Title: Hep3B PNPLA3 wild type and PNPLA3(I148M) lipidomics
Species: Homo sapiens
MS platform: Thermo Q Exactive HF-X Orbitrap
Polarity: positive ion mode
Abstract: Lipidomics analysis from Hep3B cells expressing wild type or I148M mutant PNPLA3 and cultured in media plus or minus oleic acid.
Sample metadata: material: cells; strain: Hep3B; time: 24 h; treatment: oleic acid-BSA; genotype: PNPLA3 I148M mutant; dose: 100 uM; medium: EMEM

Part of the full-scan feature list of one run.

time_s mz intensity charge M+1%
570 776.5183 1.5e6 1 45
571 699.0865 5.5e5 - -
572 926.5740 5.6e6 1 48
573 649.5181 3.3e6 1 51
573 909.5470 1.4e6 1 70
573 931.5283 9.1e5 1 71
574 750.5064 7.7e5 1 61
574 784.4871 7.2e5 - -
576 830.4969 7.3e5 1 56
577 677.5585 3.7e6 1 40
577 712.4906 2.4e6 1 42
577 566.4178 1.4e6 1 33
577 704.5784 1.1e6 1 46
577 704.5940 1.1e6 - -
577 623.5016 7.4e5 1 47
578 608.4640 1.0e6 1 39
581 830.5686 4.6e6 1 53
581 925.2684 9.2e5 1 83
581 924.2691 8.9e5 - -
582 902.8161 3.0e6 - -
583 649.5180 1.3e6 1 46
583 856.5105 1.1e6 1 82
585 768.4927 1.7e6 1 47
586 753.5227 7.3e6 - -
586 859.5323 7.2e6 1 50
586 802.5349 4.8e6 1 49
586 788.5218 3.0e6 1 53
586 881.5144 2.2e6 1 61
586 774.5705 1.9e6 1 47
586 721.5859 1.0e6 - -
586 1040.6729 9.3e5 1 92
586 708.5536 6.0e5 - -
587 1227.7562 5.6e6 1 57
587 1244.7820 2.3e6 1 65
587 1249.7377 2.3e6 1 72
587 730.5973 1.3e6 - -
588 711.5402 7.1e6 1 42
588 750.5630 1.3e6 - -
588 736.5464 7.1e5 - -
588 597.4876 5.9e5 - -
589 688.4905 2.1e6 1 45
590 840.5728 2.1e6 1 50
590 387.2888 1.3e6 - -
590 816.5733 1.0e6 1 58
590 363.2890 7.9e5 - -
591 339.2889 3.2e6 - -
592 856.5844 2.9e6 1 58
592 826.5936 8.1e5 1 56
592 1574.1009 7.6e5 1 100
592 766.5949 6.5e5 - -
592 891.5551 6.1e5 - -
592 930.5158 5.9e5 - -
593 1787.1167 8.4e6 1 119
593 852.5589 6.5e6 1 55
593 1615.0798 1.7e6 1 112
593 1792.0719 1.4e6 1 91
593 724.7973 1.3e6 - -
593 214.4034 1.1e6 - -
593 581.3081 9.8e5 - -
593 1737.1003 8.3e5 1 80
593 603.2922 8.2e5 - -
593 930.6016 6.6e5 - -
593 1720.0767 5.6e5 1 71
594 549.4870 3.1e6 1 39
594 1770.0893 2.7e6 1 108
594 923.4962 2.0e6 1 50
594 736.3435 1.3e6 - -
594 894.6994 8.6e5 - -
594 1788.6236 7.2e5 - -
594 751.5677 6.9e5 - -
594 630.1178 6.7e5 - -
594 340.2923 6.6e5 - -
594 620.9697 6.3e5 - -
594 809.6822 6.1e5 - -
594 725.7909 5.6e5 - -
595 792.5532 5.6e6 1 48
595 929.5116 1.0e6 - -
595 824.5861 9.8e5 - -
595 958.6004 6.1e5 1 58
597 776.5786 1.4e6 1 58
597 698.4979 5.9e5 1 50
598 784.5117 6.5e6 1 48
598 734.4962 4.5e6 1 41
598 651.5340 2.3e6 1 44
598 720.4954 1.7e6 1 61
598 769.4974 5.5e5 - -
599 928.5907 3.3e6 1 49
599 719.5698 2.1e6 1 50
599 911.5643 1.1e6 1 62
599 282.2788 5.6e5 - -
600 756.4886 5.9e5 - -
601 800.5903 5.7e5 1 58
602 714.5052 3.2e6 1 45
604 601.5184 5.7e6 1 39
604 878.5744 5.7e6 1 54
604 861.5471 2.0e6 1 48
604 883.5289 7.8e5 1 56
604 822.5260 5.5e5 - -
605 778.5351 7.0e6 1 47
605 750.5076 2.6e6 1 51
605 832.5106 1.6e6 1 54
605 715.5739 4.8e6 1 44
605 782.4932 7.6e5 1 45
606 818.5688 3.3e6 1 63
606 747.5168 7.0e5 - -
608 818.5081 1.7e6 1 56
608 722.5687 7.7e5 - -
609 1046.6584 4.0e6 1 60
610 1041.7032 3.2e6 1 65
610 723.6009 2.5e6 1 49
610 520.5081 2.0e6 1 38
610 835.5879 2.0e6 1 39
610 1006.6676 1.9e6 1 67
610 774.2160 1.0e6 - -
611 836.5435 4.2e6 1 44
611 824.5910 1.8e6 1 43
611 786.9670 7.3e5 - -
611 790.5894 5.7e5 1 53
612 776.5214 4.4e6 1 58
613 850.6049 1.2e6 1 53
613 814.5607 6.6e5 - -
614 524.5035 1.1e6 1 42
615 806.6390 9.9e5 1 61
615 792.5397 9.1e5 - -
615 786.5306 3.3e6 1 44
615 890.5760 7.3e5 - -
615 1587.1193 6.1e5 1 53
616 852.5594 5.5e5 - -
617 597.4874 3.5e6 1 43
617 570.5468 3.3e6 1 51
617 847.6019 2.8e6 1 50
617 760.4857 1.8e6 - -
617 844.5256 1.6e6 1 64
617 1544.0696 1.3e6 1 109
617 1518.0508 6.3e5 1 95
618 842.5889 1.2e6 1 33
618 810.5781 1.0e6 - -
618 1502.0210 9.7e5 1 94
618 799.9143 8.7e5 - -
618 813.3061 8.3e5 - -
618 866.5898 7.1e5 - -
619 730.6634 2.9e6 - -
619 723.5737 8.2e5 - -
619 384.3255 8.0e5 - -
620 709.5567 6.1e5 - -
621 707.6055 4.6e6 1 54
621 1520.0652 6.6e5 1 88
622 601.5182 2.9e6 1 44
622 878.5743 2.8e6 1 41
622 749.5328 2.0e6 1 30
622 1570.0852 1.5e6 1 80
622 1482.0523 7.3e5 1 86
623 623.5027 6.6e6 1 48
623 1528.0378 2.9e6 1 102
623 766.5587 2.5e6 1 47
623 861.5467 1.1e6 1 47
623 786.5001 4.5e6 1 48
623 313.2733 3.2e6 1 24
623 664.5268 3.1e6 1 49
623 802.4731 7.3e5 - -
623 703.5447 7.2e5 - -
623 808.4847 7.0e5 1 44
623 770.7378 5.8e5 - -
623 1550.0199 5.5e5 1 107
623 758.3816 5.5e5 3 79
624 1050.6938 1.6e6 1 61
624 721.5473 1.2e6 - -
624 1539.0631 8.5e5 1 108
624 574.4461 6.7e5 1 51
624 369.3511 6.4e5 - -
625 625.5187 7.8e6 1 47
625 822.5271 2.7e6 1 53
625 647.6448 7.8e5 - -
626 702.6507 7.7e6 - -
626 729.6608 6.3e6 - -
626 492.4770 5.0e6 1 33
626 532.4697 4.2e6 1 32
626 510.4877 4.2e6 1 35
626 885.5483 3.4e6 1 49
626 726.5059 2.3e6 1 36
626 731.6859 1.1e6 - -
626 702.5343 1.0e6 - -
626 907.5316 9.7e5 1 49
626 386.3411 9.3e5 - -
627 691.5742 1.8e6 1 31
628 884.6068 1.5e6 1 38
628 727.6702 1.0e6 1 71
628 589.5183 9.4e5 1 37
628 743.6765 8.7e5 - -
628 744.6971 8.1e5 1 50
628 520.5086 7.7e5 - -
629 862.6246 4.0e6 1 55
629 785.5792 1.3e6 - -
629 816.5494 1.1e6 1 47
629 882.6005 8.2e5 1 61
629 866.5751 7.1e5 1 65
629 709.6910 5.8e5 - -
630 887.5631 5.6e6 1 54
630 755.5567 3.3e6 - -
630 909.5449 2.2e6 1 38
